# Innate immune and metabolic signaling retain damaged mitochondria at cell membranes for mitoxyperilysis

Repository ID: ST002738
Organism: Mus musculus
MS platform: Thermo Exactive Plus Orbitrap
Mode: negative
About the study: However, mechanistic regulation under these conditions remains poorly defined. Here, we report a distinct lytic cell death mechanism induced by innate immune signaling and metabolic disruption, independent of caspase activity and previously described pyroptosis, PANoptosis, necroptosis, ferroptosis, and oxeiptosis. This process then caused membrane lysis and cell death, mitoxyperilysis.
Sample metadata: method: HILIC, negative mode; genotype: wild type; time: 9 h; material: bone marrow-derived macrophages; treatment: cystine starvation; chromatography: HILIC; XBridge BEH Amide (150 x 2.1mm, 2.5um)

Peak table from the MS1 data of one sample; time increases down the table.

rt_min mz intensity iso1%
11.42 194.9058 1.5e5 -
11.42 310.1155 7.9e4 -
11.42 197.9579 7.5e4 -
11.42 428.1592 6.8e4 -
11.42 520.2675 5.2e4 -
11.42 538.2673 5.0e4 -
11.42 96.9600 4.6e4 -
11.46 516.3220 4.0e5 -
11.46 392.1827 2.8e5 22
11.46 595.2891 2.0e5 37
11.46 455.2509 3.8e4 -
11.50 524.2987 1.1e6 23
11.50 276.9315 6.2e4 -
11.54 502.2701 2.8e5 -
11.54 252.9413 7.9e4 -
11.54 325.1291 7.3e4 -
11.58 452.2781 5.8e5 19
11.58 198.9544 4.2e5 -
11.58 330.9187 1.3e5 23
11.58 258.9207 1.1e5 -
11.58 142.9729 1.1e5 -
11.58 348.1564 1.0e5 -
11.58 312.9080 1.0e5 -
11.58 625.3375 9.5e4 -
11.58 378.1493 9.0e4 -
11.58 643.2902 8.7e4 -
11.58 273.1453 5.5e4 -
11.58 384.1332 4.4e4 -
11.58 510.3191 4.0e4 -
11.58 320.0652 3.9e4 -
11.58 314.9052 3.8e4 -
11.58 245.1028 3.8e4 -
11.62 415.1500 3.8e5 -
11.62 569.2734 1.3e5 -
11.62 417.1470 9.9e4 -
11.62 300.1562 5.4e4 -
11.62 611.3215 4.7e4 -
11.62 222.9906 4.6e4 -
11.62 329.9224 4.0e4 -
11.66 170.0239 4.9e5 -
11.66 135.0504 3.7e5 -
11.66 172.0210 1.7e5 -
11.66 208.9345 1.7e5 -
11.66 682.3117 1.6e5 39
11.66 496.2674 1.5e5 24
11.66 265.0575 1.4e5 -
11.66 351.1021 8.8e4 -
11.66 336.2674 6.4e4 -
11.66 89.9695 6.1e4 -
11.66 201.8020 4.7e4 -
11.66 193.9790 4.2e4 -
11.66 254.9383 3.7e4 -
11.66 172.9578 3.6e4 -
11.70 262.1131 2.5e5 -
11.70 172.0404 6.5e4 -
11.70 268.8007 6.0e4 -
11.70 195.9761 5.8e4 -
11.70 187.0612 5.1e4 -
11.70 144.9699 3.8e4 -
11.70 308.0985 3.7e4 -
11.74 585.3411 9.8e5 25
11.74 383.0124 2.2e5 -
11.74 585.3047 1.8e5 -
11.74 297.0678 1.3e5 -
11.74 494.2519 8.2e4 -
11.74 182.0458 4.5e4 -
11.74 130.0873 4.2e4 -
11.74 299.0651 3.8e4 -
11.74 157.0618 3.6e4 -
11.78 203.0495 5.0e5 -
11.78 233.1545 2.1e5 -
11.78 347.1166 2.1e5 23
11.78 176.0387 2.1e5 -
11.78 356.2552 1.6e5 -
11.78 392.2319 1.2e5 -
11.78 92.0253 1.1e5 -
11.78 157.0870 7.8e4 -
11.78 135.0476 5.5e4 -
11.78 135.0142 4.8e4 -
11.78 284.0884 3.8e4 -
11.82 583.3253 8.0e5 23
11.82 314.1717 2.5e5 -
11.82 330.1667 1.6e5 -
11.82 495.1167 1.4e5 -
11.82 303.0833 1.3e5 -
11.82 140.9759 1.2e5 -
11.82 169.8337 8.7e4 -
11.82 342.2002 8.5e4 -
11.82 210.9315 8.5e4 -
11.82 137.0378 6.6e4 -
11.82 571.3253 6.4e4 -
11.82 114.3006 6.3e4 -
11.82 382.0161 5.3e4 -
11.82 510.0301 5.2e4 -
11.82 357.0158 4.9e4 -
11.82 215.1035 4.6e4 -
11.82 821.6331 4.6e4 -
11.82 114.8232 4.2e4 -
11.82 120.0125 4.0e4 -
11.82 701.5156 4.0e4 -
11.82 104.5221 3.5e4 -
11.86 571.2892 9.0e5 23
11.86 192.0336 3.3e5 -
11.86 259.0391 1.0e5 -
11.86 385.0094 9.0e4 -
11.86 390.1701 8.2e4 -
11.86 668.2945 7.2e4 -
11.86 365.1176 6.5e4 -
11.86 222.9680 6.2e4 -
11.86 245.0689 4.9e4 -
11.86 286.9114 4.9e4 -
11.86 155.0713 4.3e4 -
11.90 65.0310 7.5e4 -
11.94 424.1547 7.5e5 -
11.94 136.0282 6.8e5 -
11.94 557.3100 4.9e5 26
11.94 306.0578 4.2e5 -
11.94 460.1310 2.0e5 -
11.94 518.1442 1.7e5 -
11.94 140.0353 1.6e5 -
11.94 167.8367 1.2e5 -
11.94 154.8808 1.1e5 -
11.94 456.1068 1.0e5 -
11.94 279.1603 9.4e4 -
11.94 569.2734 8.8e4 -
11.94 122.0248 8.8e4 -
11.94 386.1274 8.5e4 -
11.94 250.9483 8.0e4 -
11.94 111.0087 7.4e4 -
11.94 211.0612 7.1e4 -
11.94 333.0591 6.8e4 -
11.94 252.9452 6.4e4 -
11.98 200.0564 1.1e6 10
11.98 282.0327 5.0e5 -
11.98 350.1508 4.9e5 24
11.98 144.0666 4.9e5 -
11.98 180.0336 4.6e5 -
11.98 72.5537 4.5e5 -
11.98 134.8661 3.6e5 -
11.98 110.0247 3.3e5 -
11.98 244.0591 3.0e5 -
11.98 152.0353 2.8e5 -
11.98 153.0305 2.7e5 -
11.98 152.8837 2.2e5 -
11.98 150.8866 2.0e5 -
11.98 282.0465 1.9e5 -
11.98 147.0662 1.6e5 -
11.98 288.9222 1.4e5 -
11.98 233.0600 1.3e5 -
11.98 286.9253 1.3e5 -
11.98 192.9897 1.0e5 -
11.98 762.5335 9.8e4 -
11.98 67.5422 7.2e4 -
11.98 222.0772 4.7e4 -
12.02 339.0505 3.2e5 -
12.02 137.8918 1.5e5 -
12.02 72.8178 1.2e5 -
12.02 278.9882 1.2e5 -
12.02 78.9322 1.1e5 -
12.02 278.9150 7.8e4 -
12.06 301.9269 2.1e5 -
12.06 415.2346 1.9e5 -
12.06 78.6674 1.5e5 -
12.06 136.8618 1.4e5 -
12.06 371.1046 1.2e5 -
12.06 278.1526 1.0e5 -
12.06 398.1044 7.1e4 -
12.06 72.9927 3.5e4 -
12.10 327.1075 2.6e5 -
12.10 401.1346 1.8e5 -
12.10 91.6325 1.5e5 -
12.10 172.0616 1.5e5 -
12.10 133.0391 4.9e4 -
12.14 313.1321 1.1e6 19
12.14 544.2517 2.4e5 -
12.14 194.0458 1.6e5 -
12.14 380.0431 1.6e5 -
12.14 229.0483 1.2e5 -
12.14 99.9257 1.1e5 -
12.14 75.6430 9.0e4 -
12.14 270.0572 8.8e4 -
12.14 303.9234 7.3e4 -
12.17 324.0852 8.6e5 20
12.17 135.0442 5.4e5 -
12.17 204.0698 5.3e5 -
12.17 302.2041 2.4e5 -
12.17 302.1198 2.2e5 -
12.17 132.9002 2.2e5 -
12.17 415.1500 2.2e5 -
12.17 75.2702 2.0e5 -
12.17 540.1749 1.5e5 -
12.17 99.0087 1.4e5 -
12.17 185.0221 1.0e5 -
12.17 75.0234 4.8e4 -
12.17 171.8316 4.0e4 -
12.17 75.1456 3.5e4 -
12.21 541.1707 5.4e5 29
12.21 229.1193 1.3e5 -
12.21 304.0063 1.0e5 -
12.21 199.1704 4.8e4 -
